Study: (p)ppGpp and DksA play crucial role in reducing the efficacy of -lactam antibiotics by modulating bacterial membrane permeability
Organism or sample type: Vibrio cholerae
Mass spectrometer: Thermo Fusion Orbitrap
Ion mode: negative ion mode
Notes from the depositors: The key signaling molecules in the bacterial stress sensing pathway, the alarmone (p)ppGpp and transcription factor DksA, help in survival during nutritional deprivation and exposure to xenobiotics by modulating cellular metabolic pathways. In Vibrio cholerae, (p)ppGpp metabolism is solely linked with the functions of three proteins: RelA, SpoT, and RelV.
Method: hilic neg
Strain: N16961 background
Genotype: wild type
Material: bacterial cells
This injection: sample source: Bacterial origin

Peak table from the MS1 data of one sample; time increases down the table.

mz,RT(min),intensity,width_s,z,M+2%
136.862,0.05,2.2e4,10,-,-
305.082,0.11,2.2e4,9,-,-
222.850,0.14,1.2e4,43,-,-
213.056,0.17,1.9e4,7,-,-
158.847,0.17,1.1e4,35,-,-
372.988,0.17,7.4e3,44,-,-
232.976,0.20,4.1e4,44,-,-
184.886,0.23,7.4e3,41,-,-
462.591,0.23,6.2e3,18,-,-
93.034,0.23,5.4e3,44,-,-
426.687,0.23,5.0e3,34,-,-
164.836,0.26,5.5e4,44,-,-
160.844,0.26,1.0e4,41,-,-
218.960,0.29,7.6e3,46,-,-
994.100,0.29,5.2e3,7,-,-
127.015,0.32,5.5e3,25,-,-
430.674,0.35,6.2e3,32,-,-
422.738,0.35,5.6e3,11,-,-
438.706,0.35,5.3e3,37,-,-
500.620,0.38,5.5e3,20,-,-
588.568,0.41,6.4e3,21,-,-
308.940,0.41,5.0e3,30,-,-
155.002,0.44,4.9e4,46,-,-
548.709,0.44,5.1e3,7,-,-
85.999,0.44,5.1e3,35,-,-
771.303,0.47,5.1e3,16,-,-
280.820,0.50,6.2e3,32,-,-
443.200,0.50,5.8e3,41,-,-
117.019,0.50,5.7e3,32,-,-
264.838,0.50,5.2e3,35,-,-
462.596,0.52,7.0e3,32,-,-
352.945,0.52,5.3e3,18,-,-
998.093,0.52,5.2e3,21,-,-
378.797,0.52,5.0e3,23,-,-
416.659,0.55,6.9e3,16,-,-
558.738,0.55,5.2e3,34,-,-
169.877,0.58,8.2e3,25,-,-
770.304,0.58,5.8e3,35,-,-
453.229,0.58,5.6e3,21,-,-
433.649,0.58,5.0e3,11,-,-
